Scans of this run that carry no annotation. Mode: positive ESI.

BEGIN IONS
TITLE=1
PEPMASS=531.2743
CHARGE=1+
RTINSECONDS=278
132.9595 47
151.0650 5
157.0664 9
187.0570 4
199.1444 7
205.0825 5
217.0103 8
220.1209 10
235.0656 100
237.0795 13
243.0148 29
245.0880 5
247.0253 4
261.0168 9
277.1191 3
279.0450 9
307.0282 63
397.2383 34
407.3132 3
411.0901 73
470.3353 3
513.2042 6
END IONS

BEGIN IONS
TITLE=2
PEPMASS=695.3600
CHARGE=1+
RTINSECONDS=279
184.0354 50
266.7848 11
283.2861 92
284.2257 19
325.2388 37
341.2521 32
393.1244 12
395.2535 74
397.1881 55
421.4127 57
423.3476 25
433.6820 13
496.9075 18
532.3159 14
544.5081 16
554.3552 19
575.6343 20
577.1702 30
583.3495 21
608.7360 34
625.3228 14
627.3800 100
633.4935 15
637.3235 87
645.4064 18
659.0410 15
677.0633 48
677.7095 88
END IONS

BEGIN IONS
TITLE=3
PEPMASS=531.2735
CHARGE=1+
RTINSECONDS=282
132.9480 51
151.0253 5
157.0629 5
171.1088 3
187.0994 3
199.0115 7
205.1059 4
217.1091 5
220.0419 7
235.0835 100
237.1425 12
243.0159 37
247.0741 6
261.0320 13
277.1315 5
279.1313 13
295.1487 3
307.0159 67
395.2565 4
397.2082 37
411.0767 87
470.3377 4
488.3752 5
513.3035 6
END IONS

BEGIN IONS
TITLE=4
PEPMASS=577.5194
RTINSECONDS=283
137.1717 4
149.1159 5
151.1566 3
163.0870 4
221.1896 5
236.1133 3
239.1755 12
247.2840 15
263.2174 3
265.1528 49
307.1876 5
308.0464 3
313.2223 17
321.2785 8
397.9934 4
412.2128 6
503.4715 6
519.2672 22
531.1801 10
532.1741 100
559.3852 6
560.1870 7
END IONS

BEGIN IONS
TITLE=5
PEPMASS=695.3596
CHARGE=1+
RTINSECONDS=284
184.0032 97
284.2697 13
309.3791 28
325.2303 76
341.2233 10
395.4370 64
421.3158 40
423.4430 14
480.3163 10
510.2777 21
536.8704 10
548.4532 16
554.5922 10
575.5411 37
577.4129 11
578.3578 19
592.0712 48
610.6791 12
627.3863 100
630.8649 13
637.4498 21
641.4020 12
649.5470 11
677.2610 97
677.8814 61
678.6259 18
681.4030 10
687.0471 20
END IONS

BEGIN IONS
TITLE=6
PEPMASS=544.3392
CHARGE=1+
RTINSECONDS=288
183.9678 42
485.2139 100
514.5208 4
526.3027 84
END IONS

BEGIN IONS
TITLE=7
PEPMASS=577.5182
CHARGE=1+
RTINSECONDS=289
135.1602 9
137.0212 4
139.1118 3
149.0014 8
151.1748 6
163.1143 8
165.1622 7
221.1881 9
239.0932 26
247.1754 25
265.1789 100
307.0635 5
308.1328 4
313.3507 33
321.2008 19
355.0661 3
398.1738 4
412.1851 4
503.4556 18
519.1454 37
531.0986 11
532.1342 77
559.4026 12
560.3260 9
END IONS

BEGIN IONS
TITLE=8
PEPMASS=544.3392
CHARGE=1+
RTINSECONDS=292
183.9943 48
485.1968 89
514.2712 12
526.3063 100
END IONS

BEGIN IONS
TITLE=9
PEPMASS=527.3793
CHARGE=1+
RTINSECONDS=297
184.0111 13
184.9996 8
186.0528 9
466.2264 12
507.4583 8
509.3362 100
END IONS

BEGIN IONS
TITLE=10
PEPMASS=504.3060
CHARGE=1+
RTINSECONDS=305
443.2202 100
461.2158 95
486.1954 21
END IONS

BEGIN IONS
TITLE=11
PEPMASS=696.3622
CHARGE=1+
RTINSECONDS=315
309.3495 23
325.3109 28
326.3480 11
354.2023 6
356.2789 8
358.2318 7
397.3250 8
398.3673 5
416.2206 13
423.3673 27
486.4782 7
511.5200 12
546.1393 8
577.4940 26
592.9877 14
595.4775 10
609.4210 32
627.2173 67
628.4387 100
636.4070 17
637.2664 11
638.2972 23
646.4105 12
660.4003 14
677.4471 6
678.2107 28
678.8737 21
679.4825 22
END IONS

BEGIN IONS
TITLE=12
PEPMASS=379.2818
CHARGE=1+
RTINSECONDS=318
184.8995 3
287.3001 4
319.1336 100
320.2507 46
323.3528 8
333.1825 4
338.0760 8
360.3091 4
361.1516 22
END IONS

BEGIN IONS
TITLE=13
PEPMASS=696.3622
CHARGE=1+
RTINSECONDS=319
309.3368 28
325.3152 12
326.2008 28
356.1717 14
396.3632 6
397.2694 37
416.1043 11
423.3073 25
529.2287 7
549.4577 15
555.3455 9
567.3651 6
576.5364 7
577.4989 31
593.1740 24
597.7386 7
604.5469 12
609.3901 19
627.3293 65
628.3503 100
635.2458 16
636.3249 23
637.4253 15
638.3975 25
646.3525 20
677.2318 13
678.3389 42
679.2200 62
END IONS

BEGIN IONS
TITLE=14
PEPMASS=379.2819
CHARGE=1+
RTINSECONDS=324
94.9948 5
108.9133 3
135.1791 6
235.1337 3
245.1936 3
249.1345 6
267.1961 5
274.2335 6
319.1318 100
320.2661 52
336.2862 5
361.2520 58
END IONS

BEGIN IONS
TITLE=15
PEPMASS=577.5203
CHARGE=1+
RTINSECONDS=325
135.1088 7
137.0709 4
149.1553 6
151.0837 6
163.1366 6
165.1214 4
191.1599 4
221.0986 11
238.9866 29
247.1151 30
265.1634 76
313.2439 33
321.1669 100
355.1445 3
485.4892 3
503.5573 13
519.2847 12
531.2095 6
532.2054 8
559.3020 13
560.2322 8
END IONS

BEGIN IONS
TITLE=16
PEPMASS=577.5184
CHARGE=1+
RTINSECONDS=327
135.1109 7
137.1088 9
149.1045 8
151.1424 7
163.1736 6
221.1505 12
239.1042 23
247.2874 16
265.1893 80
297.2682 4
313.3127 19
321.1897 100
355.0719 5
503.4299 10
519.2761 12
531.3181 6
532.3156 3
559.3818 7
560.3388 5
END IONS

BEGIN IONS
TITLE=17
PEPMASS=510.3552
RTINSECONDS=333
170.0984 7
183.9621 17
341.3186 4
369.3655 12
492.2464 100
493.3477 7
END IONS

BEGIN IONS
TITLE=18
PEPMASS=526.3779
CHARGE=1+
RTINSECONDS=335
184.0014 17
185.0147 6
185.9942 4
465.2451 31
506.4424 3
507.3717 4
508.3325 100
509.2528 8
END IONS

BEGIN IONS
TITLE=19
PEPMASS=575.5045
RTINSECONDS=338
135.0639 4
149.0569 6
161.1747 4
219.2527 4
237.2802 9
239.1512 5
245.1411 5
263.2487 8
313.3533 20
319.1449 100
321.2796 4
339.2606 10
341.4145 3
501.3683 9
516.4409 5
557.3155 12
END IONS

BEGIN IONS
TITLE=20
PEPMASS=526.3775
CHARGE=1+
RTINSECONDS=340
184.0086 13
184.9981 7
186.0719 3
465.1990 37
508.3102 100
509.2185 8
END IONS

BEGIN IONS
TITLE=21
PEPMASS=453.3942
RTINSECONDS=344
109.0696 19
122.9858 14
137.0066 3
141.0893 5
183.0775 28
197.0098 24
325.3191 9
327.1538 100
328.2690 5
365.3123 4
367.2300 8
385.1035 20
395.1070 56
397.4018 8
409.2564 3
411.0107 4
435.3581 22
END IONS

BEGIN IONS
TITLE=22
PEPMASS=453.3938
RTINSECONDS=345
108.9743 29
123.0123 25
178.9748 4
183.1125 34
197.1555 40
239.2564 4
313.2687 3
325.2231 19
327.1779 100
337.2823 3
365.2027 4
367.2329 19
385.0204 22
394.3381 5
395.1080 72
397.3342 15
425.3719 4
435.2166 24
END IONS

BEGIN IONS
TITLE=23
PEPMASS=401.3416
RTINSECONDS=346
149.1168 3
159.1236 3
161.1941 3
175.1972 5
201.0988 3
203.1182 5
217.1375 3
243.1429 3
253.2074 3
257.1664 12
271.2061 3
287.1786 3
355.2635 6
365.2899 35
383.2847 100
END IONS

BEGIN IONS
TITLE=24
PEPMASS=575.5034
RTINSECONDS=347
133.0014 6
135.0347 10
144.9687 5
149.0554 10
177.1888 4
199.0872 6
219.1596 15
237.2317 14
239.1258 4
243.1264 4
245.2323 4
247.2334 12
263.2720 19
293.1615 6
313.2670 30
319.1726 100
321.3132 13
339.2763 30
501.5206 6
516.1851 16
517.3481 5
529.1884 4
545.7260 4
557.4117 9
END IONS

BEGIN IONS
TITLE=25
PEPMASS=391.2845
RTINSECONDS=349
113.0338 19
148.9435 100
166.8788 32
259.2305 4
260.8210 13
267.1346 3
279.0147 36
305.1636 5
373.2598 24
END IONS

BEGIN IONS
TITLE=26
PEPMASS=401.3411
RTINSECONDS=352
149.1400 3
163.1265 4
175.0592 7
203.1870 4
217.1458 3
229.1575 4
253.2458 3
257.2213 11
271.2447 4
309.2607 3
312.2317 4
365.2379 39
383.2894 100
END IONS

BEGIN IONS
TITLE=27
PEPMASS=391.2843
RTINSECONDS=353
113.0549 26
148.9641 100
166.9966 31
195.1151 4
260.0311 7
260.7336 11
278.9222 58
323.2191 4
355.2276 5
373.2167 22
END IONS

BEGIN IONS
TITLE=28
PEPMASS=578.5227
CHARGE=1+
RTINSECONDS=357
135.0687 10
136.1010 6
137.1699 6
150.9333 8
163.1517 11
184.0795 13
191.0378 10
221.1118 7
239.1222 13
240.1928 16
247.2483 23
265.2448 99
266.2985 75
313.3520 18
314.3496 27
321.2325 81
322.2475 81
337.3714 10
422.4278 19
493.0544 12
504.5852 29
510.0666 12
518.4133 27
533.2638 9
534.1764 11
542.3648 7
560.3762 100
561.3781 17
END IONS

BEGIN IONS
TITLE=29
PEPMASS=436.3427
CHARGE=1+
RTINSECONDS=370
149.0518 4
217.2194 11
218.1152 6
336.2727 7
364.3036 7
379.1998 3
380.2107 35
390.9517 100
418.3573 6
END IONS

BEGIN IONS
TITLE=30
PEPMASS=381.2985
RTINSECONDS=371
95.0110 5
109.0956 7
121.0491 4
163.0142 5
213.1022 8
241.2571 5
255.2412 13
269.0925 24
296.0804 3
307.2587 4
311.2345 7
321.2735 100
322.1778 16
323.2036 8
325.1711 56
340.1478 4
363.1847 36
END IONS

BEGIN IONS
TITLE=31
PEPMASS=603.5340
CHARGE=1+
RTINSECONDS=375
163.2143 10
189.1480 7
247.2359 44
265.2856 100
273.3083 4
291.1349 4
299.1237 10
319.2658 25
321.2747 83
323.3260 10
329.2480 16
339.3316 44
347.0330 11
348.3293 4
385.2801 8
390.2915 7
487.2740 7
529.5794 22
535.2806 8
536.3751 8
543.2266 7
545.4567 11
557.0847 6
562.8207 5
572.5923 4
585.1904 28
585.9058 11
595.4080 5
END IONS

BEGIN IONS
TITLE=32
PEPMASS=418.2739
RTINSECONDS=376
180.0454 59
204.7741 7
247.9503 8
263.0833 14
274.2896 13
318.0502 7
319.3362 31
320.1397 9
329.1289 7
329.9623 24
346.2048 20
350.2924 20
358.1126 17
361.1985 100
362.3708 29
372.1324 9
373.2297 8
374.4546 4
376.3723 18
382.4151 8
383.2766 11
386.1422 16
390.1675 19
391.1851 24
399.6544 42
400.3242 62
401.2923 39
403.1368 9
END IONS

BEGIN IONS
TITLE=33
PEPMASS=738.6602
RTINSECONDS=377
311.3217 5
422.4977 3
439.3227 100
465.3832 88
467.4643 5
577.5303 77
597.4643 15
651.3913 8
653.3807 3
720.2999 9
721.1806 32
END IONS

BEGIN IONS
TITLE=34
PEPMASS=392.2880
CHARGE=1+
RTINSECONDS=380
113.0581 25
113.9581 9
148.9177 100
149.9735 53
166.9737 18
167.9631 5
260.8864 5
261.9800 8
279.1129 10
279.8890 30
348.1816 4
374.2038 27
END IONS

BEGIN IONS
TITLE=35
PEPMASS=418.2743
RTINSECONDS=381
180.0807 45
186.1407 7
190.1317 6
205.0021 9
273.2032 18
305.1370 6
311.1818 3
319.1733 13
320.1361 6
330.0853 12
331.8699 5
333.1603 5
350.2160 23
360.3183 6
361.3027 100
362.2702 58
372.1743 8
373.7800 7
386.0813 40
390.1360 5
391.3232 5
400.2523 42
401.0265 11
409.2184 8
END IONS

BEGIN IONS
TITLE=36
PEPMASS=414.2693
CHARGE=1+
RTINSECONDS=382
171.0459 5
171.9185 3
189.1020 7
301.0717 64
302.0664 100
327.0206 21
396.0973 9
396.9181 4
END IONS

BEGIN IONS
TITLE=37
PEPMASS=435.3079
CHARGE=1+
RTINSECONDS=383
168.9954 3
172.9864 3
187.0268 3
188.1027 10
189.1080 6
216.0413 100
217.0841 87
378.3054 9
379.2250 46
417.4132 7
420.3636 6
END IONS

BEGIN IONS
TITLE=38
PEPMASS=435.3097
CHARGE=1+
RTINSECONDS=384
168.9861 3
172.1268 4
188.1257 9
189.1156 6
201.1231 3
216.0544 100
217.0911 86
378.3116 11
379.2026 57
407.3127 8
417.2368 8
420.3610 3
END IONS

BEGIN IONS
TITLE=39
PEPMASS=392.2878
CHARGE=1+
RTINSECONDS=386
113.0402 16
114.0682 9
148.8787 100
149.9435 44
166.9321 19
168.0051 10
260.9884 4
279.0033 13
279.9817 36
374.1773 13
END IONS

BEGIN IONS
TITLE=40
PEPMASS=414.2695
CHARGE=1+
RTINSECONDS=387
124.9821 3
170.9476 6
188.9739 8
301.0959 45
302.0620 100
327.0331 19
396.1605 6
END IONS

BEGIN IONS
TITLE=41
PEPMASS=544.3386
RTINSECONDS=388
183.9712 44
264.2813 3
271.0900 4
446.3812 5
476.0919 4
485.2344 15
526.3055 100
END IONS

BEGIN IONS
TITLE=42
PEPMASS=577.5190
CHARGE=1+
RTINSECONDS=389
135.1431 7
137.0604 5
149.1471 10
151.1389 6
153.1039 4
163.1741 10
165.1774 9
177.1262 5
221.0556 11
238.9685 30
247.2091 23
265.3100 100
313.1886 28
321.2844 20
355.0938 9
503.5177 7
509.2565 4
519.2654 3
559.5164 6
560.2452 8
END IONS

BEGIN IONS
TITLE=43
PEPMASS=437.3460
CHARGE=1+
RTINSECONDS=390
365.1485 3
369.1066 4
380.1653 6
381.2844 24
390.9793 13
391.9670 100
419.3533 9
END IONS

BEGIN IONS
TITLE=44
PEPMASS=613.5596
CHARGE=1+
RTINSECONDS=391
178.2282 5
228.2319 5
282.0001 12
284.0412 5
313.2990 29
327.1609 48
340.1886 9
355.0448 20
356.1474 43
357.1388 69
358.1398 58
372.1188 13
457.4147 5
475.3323 5
476.8198 7
503.7803 10
506.2914 10
522.8993 9
528.1338 6
544.9962 19
555.2124 13
557.1822 7
567.4374 6
569.6878 6
577.1376 5
578.5630 41
595.3914 100
596.3651 35
END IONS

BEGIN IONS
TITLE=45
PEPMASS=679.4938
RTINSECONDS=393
184.1238 100
185.2093 11
191.2209 10
227.2525 53
228.2727 3
328.9448 8
330.9091 3
347.1818 3
395.1818 3
397.2727 4
485.5029 7
494.4128 28
505.5970 8
506.3796 40
507.3942 75
538.0529 8
543.1992 13
563.3495 11
603.3134 17
611.4077 7
632.8182 3
633.7804 11
642.5826 9
643.2219 7
660.7717 9
661.8543 28
662.7690 8
670.1386 7
END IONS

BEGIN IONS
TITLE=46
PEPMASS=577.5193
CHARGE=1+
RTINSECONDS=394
135.1046 11
137.1398 4
149.1390 11
151.1127 6
153.1753 3
163.2014 7
177.1269 5
191.2397 5
221.1823 8
239.1166 25
247.2189 27
263.2336 4
265.1581 100
281.0208 4
313.2869 30
321.2854 26
355.1133 5
415.0357 4
489.1322 3
503.4421 15
509.2654 3
559.3059 10
560.1743 14
END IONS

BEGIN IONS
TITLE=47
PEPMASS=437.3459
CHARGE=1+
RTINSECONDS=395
217.0639 3
337.3400 3
365.2674 8
369.1825 5
377.3149 5
380.3747 11
381.2113 40
391.0251 17
391.9827 100
419.2701 11
END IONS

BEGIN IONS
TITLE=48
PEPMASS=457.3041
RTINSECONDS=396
114.8461 15
131.9057 15
155.8810 14
172.9360 100
341.0258 5
399.1640 49
END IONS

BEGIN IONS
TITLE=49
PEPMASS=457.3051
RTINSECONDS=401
114.8705 14
131.9663 11
156.0142 13
172.9183 100
326.1943 3
341.1214 5
383.7876 3
399.1281 46
END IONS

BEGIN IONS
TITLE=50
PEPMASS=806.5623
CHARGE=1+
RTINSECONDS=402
184.0405 12
440.8182 4
464.3959 38
481.9091 3
482.4155 7
485.3636 4
507.3190 7
510.6817 8
551.7628 7
651.4550 16
656.9545 6
661.6807 6
692.6765 8
704.1917 14
708.6777 6
719.4546 3
738.1631 17
746.5416 11
747.4620 21
748.3136 6
754.4546 3
762.2333 8
770.2270 6
772.4366 11
788.4698 100
789.4132 6
789.9506 9
END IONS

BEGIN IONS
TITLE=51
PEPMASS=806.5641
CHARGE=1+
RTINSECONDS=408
183.9187 24
219.0336 18
304.3249 9
360.2727 3
388.3107 8
474.2358 9
482.1329 32
518.0493 9
526.0909 4
552.4561 15
554.4545 5
562.5490 24
567.0000 5
650.1386 9
665.6819 8
672.2728 4
680.5934 8
688.1818 4
702.2249 14
718.5925 8
738.4351 52
747.6343 13
762.1423 9
766.7001 63
770.8182 5
788.1815 100
788.9210 25
789.4546 3
END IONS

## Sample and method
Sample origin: Mus musculus
Mass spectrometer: LTQ-FT Thermo Scientific
Study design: Lipid droplets were isolated from hepatocytes of mice that were fed normal chow, fasted, or fed a high-fat diet. Lipidomic profiles of triacylglycerols and phospholipids were compared to see how nutritional stress changes the lipid droplet lipidome.
Genotype: wild type
Material: hepatocyte lipid droplets
Method: phospholipid positive mode LC-MS, FT-ICR
Treatment: fasted, normal chow diet
Title: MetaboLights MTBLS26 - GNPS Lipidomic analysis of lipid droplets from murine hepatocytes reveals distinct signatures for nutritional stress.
